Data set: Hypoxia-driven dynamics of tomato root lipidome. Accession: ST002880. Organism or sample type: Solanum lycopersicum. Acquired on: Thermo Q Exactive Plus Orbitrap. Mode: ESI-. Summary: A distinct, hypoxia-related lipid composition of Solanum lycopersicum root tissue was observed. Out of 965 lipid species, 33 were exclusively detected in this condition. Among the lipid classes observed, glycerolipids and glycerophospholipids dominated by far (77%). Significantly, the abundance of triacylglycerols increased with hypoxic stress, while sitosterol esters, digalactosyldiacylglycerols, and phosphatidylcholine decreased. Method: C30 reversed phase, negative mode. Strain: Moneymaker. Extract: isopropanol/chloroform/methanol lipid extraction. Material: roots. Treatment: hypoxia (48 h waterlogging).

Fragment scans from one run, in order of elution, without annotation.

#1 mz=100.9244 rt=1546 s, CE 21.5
# mz | INTENSITY
73.0380 | 2
100.9245 | 100

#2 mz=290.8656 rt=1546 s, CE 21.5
# mz | INTENSITY
109.8588 | 4
112.9843 | 6
164.8879 | 8
258.8755 | 100
281.1224 | 4

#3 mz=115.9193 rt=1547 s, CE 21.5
# mz | INTENSITY
99.9243 | 12
115.9193 | 100

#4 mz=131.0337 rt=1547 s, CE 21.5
# mz | INTENSITY
69.8833 | 13
85.0642 | 18
87.0434 | 63
99.9242 | 59
108.9589 | 13
113.8774 | 15
113.9248 | 100
131.0337 | 25

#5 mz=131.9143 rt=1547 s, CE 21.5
# mz | INTENSITY
62.0525 | 2
99.9243 | 11
100.9321 | 6
115.9193 | 100

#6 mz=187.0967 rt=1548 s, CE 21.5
# mz | INTENSITY
99.9244 | 4
106.8523 | 4
107.9341 | 3
113.9247 | 4
115.9191 | 5
125.0958 | 48
142.8969 | 18
143.8977 | 23
147.0499 | 4
158.8918 | 23
159.8926 | 32
169.8867 | 4
187.0968 | 100

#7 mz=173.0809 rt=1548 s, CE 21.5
# mz | INTENSITY
59.0121 | 13
111.0800 | 50
129.8779 | 25
173.0809 | 100

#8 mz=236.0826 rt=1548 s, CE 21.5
# mz | INTENSITY
57.0027 | 13
70.9943 | 72
91.9295 | 16
103.9187 | 29
105.8848 | 14
147.0414 | 15
174.0083 | 22
176.0243 | 63
178.0395 | 100
203.9406 | 33
204.9392 | 17
236.0793 | 31

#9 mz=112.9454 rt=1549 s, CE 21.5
# mz | INTENSITY
68.9942 | 100

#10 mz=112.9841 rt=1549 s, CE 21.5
# mz | INTENSITY
68.9942 | 100
112.9842 | 10

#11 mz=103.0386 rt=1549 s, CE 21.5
# mz | INTENSITY
57.0330 | 100
59.0485 | 19
103.0383 | 19

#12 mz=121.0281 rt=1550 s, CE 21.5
# mz | INTENSITY
70.0910 | 6
70.0952 | 29
108.8698 | 3
121.0281 | 100

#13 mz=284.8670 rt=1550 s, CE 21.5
# mz | INTENSITY
98.9928 | 7
112.9840 | 28
158.8895 | 12
213.0860 | 6
223.0275 | 14
252.8769 | 100

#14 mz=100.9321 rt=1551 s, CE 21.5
# mz | INTENSITY
69.8779 | 15
100.9321 | 100

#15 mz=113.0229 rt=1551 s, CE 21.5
# mz | INTENSITY
68.9942 | 100

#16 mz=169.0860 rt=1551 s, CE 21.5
# mz | INTENSITY
97.0649 | 9
125.0958 | 100
169.0859 | 37

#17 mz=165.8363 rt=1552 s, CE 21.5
# mz | INTENSITY
70.9144 | 16
137.8963 | 3
165.8362 | 100

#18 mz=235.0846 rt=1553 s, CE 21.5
# mz | INTENSITY
67.0081 | 13
90.9320 | 79
98.9475 | 56
102.9318 | 27
106.9267 | 22
128.9844 | 33
140.9357 | 34
145.0157 | 100
146.9586 | 66
162.9796 | 15
173.0107 | 22
201.2554 | 18
202.9392 | 37

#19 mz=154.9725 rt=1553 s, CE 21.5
# mz | INTENSITY
58.9899 | 8
60.9856 | 24
68.9942 | 18
87.0074 | 3
109.0074 | 3
110.9830 | 3
112.9842 | 100
154.9727 | 6

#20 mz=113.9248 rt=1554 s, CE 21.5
# mz | INTENSITY
59.0486 | 5
68.9942 | 100
69.9976 | 85
97.9297 | 6
113.9248 | 48

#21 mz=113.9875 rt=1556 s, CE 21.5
# mz | INTENSITY
57.0329 | 2
59.0486 | 2
68.9942 | 100
69.9976 | 90
97.9297 | 5
113.9875 | 20

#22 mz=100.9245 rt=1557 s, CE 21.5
# mz | INTENSITY
55.5774 | 3
69.6220 | 35
69.6261 | 11
84.6686 | 3
89.6599 | 3
97.2656 | 5
100.9245 | 100

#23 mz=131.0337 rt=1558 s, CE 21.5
# mz | INTENSITY
70.0565 | 97
70.0608 | 43
85.0644 | 35
87.0435 | 82
99.9242 | 46
113.9247 | 100
119.8626 | 15
131.0336 | 38

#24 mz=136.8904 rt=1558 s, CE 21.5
# mz | INTENSITY
93.0330 | 13
93.0441 | 6
136.8904 | 100

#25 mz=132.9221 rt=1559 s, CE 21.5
# mz | INTENSITY
100.9321 | 5
115.9193 | 100
116.9196 | 4
132.9221 | 19

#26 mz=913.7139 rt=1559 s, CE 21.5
# mz | INTENSITY
69.5166 | 14
70.4703 | 100
72.6506 | 14
73.6874 | 13
93.5391 | 12
157.3449 | 19
206.4138 | 16
213.7062 | 17
272.3627 | 15
725.8949 | 17
880.2709 | 16

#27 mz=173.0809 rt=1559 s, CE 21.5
# mz | INTENSITY
111.0802 | 52
112.9840 | 6
129.8781 | 26
164.8985 | 5
173.0809 | 100

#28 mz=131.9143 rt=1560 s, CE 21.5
# mz | INTENSITY
98.9962 | 3
99.9243 | 9
100.9322 | 7
115.9193 | 100

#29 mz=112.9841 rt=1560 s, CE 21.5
# mz | INTENSITY
68.9942 | 100
112.9842 | 11

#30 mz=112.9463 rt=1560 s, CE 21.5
# mz | INTENSITY
68.9942 | 100
